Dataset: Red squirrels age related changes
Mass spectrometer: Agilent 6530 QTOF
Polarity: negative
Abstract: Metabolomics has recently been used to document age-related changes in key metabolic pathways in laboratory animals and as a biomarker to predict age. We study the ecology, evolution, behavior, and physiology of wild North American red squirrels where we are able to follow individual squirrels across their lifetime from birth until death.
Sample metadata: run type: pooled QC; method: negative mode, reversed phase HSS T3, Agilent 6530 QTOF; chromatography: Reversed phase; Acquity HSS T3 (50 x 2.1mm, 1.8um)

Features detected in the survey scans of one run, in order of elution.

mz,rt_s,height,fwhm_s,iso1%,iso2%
775.228,519,3.3e3,7,52,14
221.133,519,2.6e3,6,-,-
283.132,519,2.4e3,5,-,-
239.144,519,7.6e3,6,20,-
391.138,519,4.2e3,5,20,-
714.492,519,2.1e3,4,-,-
283.134,519,2.0e3,5,-,-
441.122,519,1.7e3,7,28,-
197.808,519,1.3e3,5,-,-
509.972,520,4.3e3,5,26,16
143.086,520,3.7e3,6,14,-
521.240,520,2.9e3,5,33,-
443.107,520,2.0e3,5,18,-
779.248,520,1.8e3,7,47,-
408.130,520,1.6e3,7,32,-
831.229,520,1.5e3,5,47,-
347.306,520,1.3e3,3,-,-
175.097,521,3.8e3,6,10,-
781.222,521,4.6e3,8,42,-
491.061,521,1.6e3,9,-,-
479.112,521,1.6e3,7,-,-
783.183,522,1.7e3,5,-,-
773.218,522,1.4e3,7,-,-
481.109,522,4.6e3,10,-,-
471.008,522,3.6e3,9,30,-
543.081,522,1.3e3,10,17,-
471.077,523,2.6e3,6,-,-
473.071,523,1.4e3,5,-,-
245.139,524,2.7e3,4,-,-
201.112,525,2.5e3,6,-,-
272.054,526,1.5e3,5,-,-
377.181,528,1.5e3,7,-,-
405.119,530,8.9e3,5,24,6
535.183,530,1.3e3,5,-,-
219.123,531,2.3e3,5,-,-
217.108,533,2.2e3,8,-,-
236.092,534,4.2e3,5,17,-
143.071,534,2.1e3,9,-,-
359.124,534,1.5e3,5,-,-
145.086,536,1.9e3,9,-,-
190.928,536,1.5e3,36,-,-
325.094,538,1.9e3,6,20,-
140.986,539,3.7e3,561,-,-
509.238,542,1.5e3,5,-,-
309.044,543,1.6e3,16,-,-
159.102,543,3.2e3,5,-,-
717.287,544,2.4e3,4,58,-
483.124,544,2.3e3,5,-,-
477.107,544,1.5e3,5,-,-
695.307,544,8.9e3,3,48,13
473.096,545,1.6e3,6,31,-
242.944,550,1.5e3,53,-,-
529.266,560,6.6e3,6,30,6
297.098,566,2.8e3,5,20,-
401.180,568,2.0e3,5,26,-
529.266,571,4.9e3,4,29,9
369.119,573,4.9e3,5,21,-
309.077,574,8.8e3,6,18,-
345.133,575,1.3e3,5,-,-
401.169,578,1.3e3,3,-,-
345.152,579,2.4e3,5,-,-
185.082,579,3.7e3,5,16,-
265.075,580,4.8e3,11,18,-
793.860,581,2.6e3,5,82,-
543.244,581,2.3e3,5,34,-
743.336,584,7.8e3,4,79,-
491.156,584,4.2e3,5,32,-
189.113,586,2.7e3,5,11,-
230.082,586,3.7e3,5,16,-
245.147,588,2.2e3,7,-,-
535.182,591,2.1e3,3,34,-
217.108,592,3.6e3,6,20,-
164.927,593,1.9e3,94,-,-
525.233,599,2.5e3,6,30,-
242.944,599,1.5e3,33,-,-
207.930,601,1.4e3,154,-,-
477.177,602,2.3e3,5,27,-
527.250,602,1.8e3,7,40,-
335.206,605,1.4e3,6,-,-
513.271,606,1.7e3,5,-,-
281.082,606,4.3e3,5,24,-
523.218,606,3.7e3,7,-,-
533.168,607,2.0e3,5,29,-
515.286,610,4.4e3,5,30,-
189.113,611,2.8e3,5,-,-
257.820,611,2.4e3,7,-,-
205.839,614,3.5e3,111,-,-
306.138,616,1.7e3,5,-,-
145.086,619,7.4e3,6,10,-
219.847,622,1.3e3,57,-,-
515.286,623,5.8e3,5,25,7
132.868,634,1.9e3,545,-,-
186.113,638,1.3e3,6,-,-
247.022,639,2.9e3,6,-,-
236.993,639,2.8e3,5,-,-
135.045,640,1.6e3,6,-,-
523.219,642,1.6e3,6,39,-
541.133,642,2.7e3,5,30,-
495.127,642,2.1e3,6,33,-
531.104,642,1.6e3,6,28,37
219.846,644,1.3e3,28,-,-
525.234,646,5.6e3,5,33,-
259.816,646,1.3e3,47,-,-
207.836,648,3.0e3,111,-,-
215.868,648,1.3e3,82,-,-
487.306,649,1.7e3,7,31,46
359.135,651,3.3e3,5,20,-
313.129,651,1.5e3,6,-,-
349.106,652,3.1e3,6,19,39
589.196,653,1.4e3,28,-,-
159.102,655,3.2e3,6,10,-
425.145,655,2.8e3,5,23,-
247.154,656,1.7e3,5,20,-
271.050,656,1.7e3,6,-,-
223.074,656,3.0e3,4,-,-
515.286,656,2.9e3,5,36,-
125.097,656,2.1e3,5,-,-
267.039,656,1.6e3,6,-,-
225.070,656,1.3e3,5,-,-
397.184,657,3.3e3,4,-,-
311.963,657,2.8e3,6,-,-
245.055,657,2.4e3,6,-,-
419.167,657,2.0e3,4,-,-
313.959,657,1.6e3,5,-,-
333.157,657,1.6e3,4,-,-
347.939,657,1.5e3,5,-,-
349.937,657,1.3e3,5,-,-
277.066,657,2.3e3,6,-,-
276.995,657,1.3e3,4,-,-
164.836,658,1.7e3,7,-,-
311.901,661,1.5e3,7,-,-
513.232,661,1.3e3,3,-,-
309.902,661,1.9e3,7,-,-
149.060,662,5.3e3,5,13,-
513.237,662,1.3e3,7,-,-
217.048,662,2.0e3,5,-,-
231.124,666,2.4e3,5,18,-
245.139,667,3.3e3,5,-,-
485.166,668,2.6e3,5,30,-
203.129,674,9.1e3,5,14,-
359.171,674,6.5e3,5,21,-
271.118,674,1.3e3,6,-,-
171.102,676,5.3e3,8,12,-
509.239,679,3.1e3,5,32,-
413.171,680,3.7e3,4,39,39
423.203,680,2.8e3,5,24,-
207.929,680,1.4e3,3,-,-
665.284,681,3.2e3,5,63,-
359.171,682,2.9e3,5,16,-
529.265,690,2.6e3,5,40,-
331.084,691,2.2e3,15,-,-
523.217,691,1.6e3,6,34,-
485.166,693,2.3e3,6,25,-
541.230,694,1.3e3,6,41,-
243.123,694,4.6e3,5,18,-
173.118,694,3.3e3,5,14,-
199.097,696,5.3e3,6,12,-
193.087,697,2.4e3,5,-,-
201.112,697,2.1e3,10,-,-
146.941,697,1.3e3,8,-,-
445.190,697,3.3e3,15,28,-
525.234,699,8.3e3,6,30,-
553.229,699,4.4e3,4,31,9
219.846,700,1.5e3,44,-,-
345.155,702,6.6e3,6,19,6
527.249,702,3.6e3,6,27,-
242.945,702,1.6e3,37,-,-
203.128,703,3.3e3,7,16,-
243.123,703,3.0e3,5,-,-
359.171,705,4.4e3,6,26,-
577.226,705,1.6e3,5,34,-
511.251,707,2.4e3,6,25,-
259.061,707,1.8e3,5,-,-
507.224,708,1.4e3,5,42,-
265.851,709,1.4e3,54,-,-
221.946,710,1.7e3,53,-,-
134.865,711,2.0e3,221,-,-
207.931,711,1.5e3,45,-,-
840.295,712,2.0e3,21,88,-
401.147,713,1.7e3,5,-,-
345.155,716,3.6e3,6,20,-
227.090,716,1.7e3,5,-,-
201.112,718,1.4e3,7,-,-
245.138,719,2.1e3,5,-,-
273.170,720,4.2e3,5,18,-
243.123,721,3.7e3,9,20,-
279.066,722,1.9e3,8,-,-
199.098,723,1.5e3,6,-,-
593.226,724,1.6e3,35,-,-
373.152,724,1.6e3,5,28,-
190.928,725,1.9e3,168,-,-
405.176,725,1.9e3,6,-,-
347.151,726,2.3e3,6,26,-
359.170,726,2.8e3,5,26,24
525.233,727,4.1e3,11,30,-
221.945,727,1.6e3,9,-,-
223.058,729,2.4e3,5,-,-
111.081,730,1.3e3,6,-,-
265.851,730,1.4e3,30,-,-
273.172,734,1.6e3,6,-,-
273.170,734,2.0e3,5,-,-
345.156,735,4.4e3,5,21,-
158.090,735,2.5e3,9,-,-
427.161,736,2.2e3,6,-,-
595.237,737,2.2e3,4,32,-
199.097,739,8.2e3,4,12,-
242.944,742,1.6e3,44,-,-
509.239,744,6.0e3,6,28,-
511.253,744,1.5e3,5,-,-
341.123,746,2.3e3,9,23,-
207.929,746,1.5e3,21,-,-
341.126,746,2.6e3,6,-,-
336.149,747,2.8e3,8,19,-
413.181,747,1.6e3,4,-,-
155.071,747,3.5e3,6,-,-
171.101,747,1.5e3,5,-,-
445.191,747,1.4e3,12,-,-
527.250,748,8.8e3,5,32,27
130.952,749,1.3e3,21,-,-
265.849,750,1.3e3,4,-,-
513.269,752,2.2e3,4,-,-
207.932,752,1.4e3,4,-,-
417.196,754,3.2e3,10,31,-
427.161,756,2.4e3,6,-,-
413.143,757,4.8e3,5,19,-
523.219,757,2.4e3,5,34,-
403.116,757,2.0e3,5,21,38
171.102,757,1.5e3,6,-,-
242.946,757,1.3e3,9,-,-
509.239,758,3.2e3,6,34,-
513.267,761,2.0e3,5,-,-
541.264,762,4.1e3,5,32,-
511.255,763,8.6e3,5,28,-
134.866,763,2.0e3,122,-,-
525.235,763,4.2e3,6,26,-
329.104,765,2.2e3,7,-,-
201.112,766,1.5e3,5,-,-
527.250,766,4.2e3,5,28,-
373.152,766,2.4e3,5,26,-
359.172,767,2.5e3,6,-,-
207.065,767,1.5e3,17,-,-
423.203,768,3.0e3,5,28,-
413.172,769,2.6e3,5,31,31
130.951,771,1.6e3,13,-,-
511.255,772,8.4e3,5,32,11
229.144,772,1.3e3,6,-,-
525.235,774,2.5e3,7,-,-
345.156,776,4.2e3,6,-,-
523.219,776,1.9e3,6,31,-
509.239,776,7.1e3,5,30,-
219.846,777,1.9e3,69,-,-
157.087,778,2.5e3,6,-,-
180.974,778,1.9e3,7,-,-
201.113,779,3.2e3,7,-,-
173.118,779,3.9e3,5,12,-
273.170,781,2.1e3,5,-,-
385.180,783,3.1e3,5,-,-
219.847,785,1.7e3,27,-,-
413.173,785,1.5e3,5,24,-
423.201,785,2.0e3,4,-,-
214.108,786,2.3e3,5,-,-
242.946,786,1.8e3,31,-,-
579.240,787,1.8e3,5,-,-
441.160,787,1.6e3,9,-,-
507.224,788,9.2e3,5,28,-
445.207,790,2.6e3,6,27,-
331.149,790,1.6e3,7,-,-
223.095,791,1.5e3,5,-,-
209.095,791,3.9e3,9,12,-
453.174,791,1.5e3,5,-,-
265.852,792,1.5e3,75,-,-
537.235,792,7.4e3,5,34,9
415.179,793,1.3e3,12,-,-
387.184,793,1.4e3,17,-,-
200.129,796,5.9e3,5,-,-
227.090,797,4.4e3,5,12,-
217.061,797,2.5e3,6,18,33
221.845,799,1.4e3,6,-,-
213.113,801,1.6e3,5,-,-
511.255,804,2.4e3,7,26,-
509.238,804,1.4e3,7,-,-
207.930,807,1.6e3,141,-,-
385.171,807,1.3e3,13,-,-
209.834,808,1.5e3,76,-,-
341.125,808,1.4e3,8,-,-
130.949,809,1.8e3,30,-,-
203.129,810,2.4e3,6,-,-
242.944,810,1.5e3,12,-,-
223.097,811,2.2e3,6,-,-
409.133,812,1.7e3,29,-,-
271.154,812,1.4e3,6,-,-
130.949,813,1.8e3,16,-,-
523.219,813,4.4e3,5,30,-
411.239,814,6.4e3,5,29,11
401.209,814,5.3e3,5,27,37
530.279,814,2.1e3,8,39,-
269.839,814,1.3e3,86,-,-
229.144,815,4.4e3,5,-,-
405.193,816,6.3e3,6,28,-
273.170,816,1.5e3,7,-,-
242.945,816,1.6e3,14,-,-
422.182,816,1.3e3,5,34,-
219.847,817,1.9e3,21,-,-
507.222,817,1.6e3,9,-,-
221.843,818,1.4e3,108,-,-
341.124,818,3.1e3,6,21,-
581.257,819,1.4e3,6,30,-
173.118,819,2.5e3,5,-,-
169.086,820,1.7e3,7,-,-
199.133,820,1.9e3,6,-,-
146.939,820,1.5e3,9,-,-
359.171,822,6.8e3,5,18,-
163.076,823,2.4e3,5,18,-
311.900,823,1.5e3,6,-,-
511.255,823,6.1e3,5,29,-
309.902,824,1.5e3,4,-,-
349.192,824,1.6e3,5,-,-
253.106,825,1.8e3,5,-,-
130.950,825,1.5e3,5,-,-
327.144,826,1.4e3,6,-,-
187.133,826,1.4e3,6,-,-
525.240,827,1.9e3,4,28,-
387.202,828,6.2e3,7,22,6
525.247,828,1.8e3,6,29,-
419.228,830,1.8e3,12,25,-
193.090,831,2.0e3,13,-,-
375.182,831,1.5e3,9,27,-
303.146,831,3.2e3,6,-,-
493.244,832,9.0e3,5,30,21
236.078,833,3.3e3,16,-,-
242.945,834,1.6e3,20,-,-
385.187,835,5.9e3,5,28,-
411.095,837,1.3e3,12,-,-
146.939,838,1.4e3,37,-,-
509.239,839,3.9e3,6,31,-
525.266,840,1.5e3,9,35,-
581.259,840,1.8e3,5,42,-
263.072,841,1.7e3,4,-,-
381.228,841,1.7e3,5,34,-
269.839,841,1.7e3,55,-,-
424.198,842,3.8e3,7,25,8
331.191,842,2.0e3,5,27,-
263.069,842,1.9e3,4,-,-
493.154,842,1.8e3,6,31,-
225.112,843,2.8e3,6,16,-
475.196,843,1.7e3,5,-,-
219.847,844,1.9e3,37,-,-
303.145,844,4.7e3,5,19,-
229.144,845,2.9e3,5,16,-
711.281,845,1.6e3,8,38,-
385.185,846,2.0e3,5,22,-
667.333,847,3.5e3,8,39,15
561.232,847,3.5e3,5,-,-
709.268,847,2.6e3,7,42,-
343.140,848,2.1e3,8,-,-
551.204,848,1.6e3,5,-,-
183.102,848,1.4e3,5,-,-
255.822,848,3.9e3,284,13,-
431.228,849,1.5e3,5,-,-
215.043,849,1.3e3,6,-,-
427.197,849,1.6e3,3,-,-
164.836,849,1.5e3,43,-,-
349.201,850,1.9e3,9,26,-
225.075,850,3.8e3,4,-,-
377.181,851,1.3e3,5,-,-
257.819,851,3.8e3,297,-,-
259.816,851,1.5e3,185,-,-
491.229,852,2.5e3,5,31,-
523.220,853,3.1e3,6,-,-
527.249,855,1.3e3,5,32,-
427.160,858,1.8e3,6,17,-
183.102,858,1.6e3,7,-,-
242.947,859,1.6e3,10,-,-
343.140,861,7.1e3,5,-,-
213.113,861,2.5e3,5,-,-
225.112,861,1.4e3,7,-,-
219.845,861,1.8e3,5,-,-
344.146,862,3.3e3,6,24,-
246.153,862,2.0e3,5,-,-
525.255,862,1.3e3,10,-,-
351.217,863,1.5e3,5,-,-
711.284,863,3.5e3,7,42,13
248.961,864,1.5e3,17,-,-
411.185,865,1.4e3,5,-,-
685.271,866,1.5e3,12,-,-
521.238,866,1.4e3,6,41,-
493.244,869,3.0e3,6,32,-
173.118,869,2.5e3,6,-,-
514.284,870,7.2e3,8,-,-
263.070,870,2.9e3,6,23,-
515.287,870,6.7e3,5,31,9
957.970,870,1.3e3,316,-,-
178.977,872,2.6e3,616,-,-
507.224,873,3.2e3,7,41,-
505.209,873,1.9e3,5,32,-
248.961,873,1.3e3,27,-,-
377.197,875,2.9e3,6,26,14
523.220,875,1.5e3,7,-,-
527.249,877,3.6e3,6,36,-
667.333,880,2.5e3,5,48,-
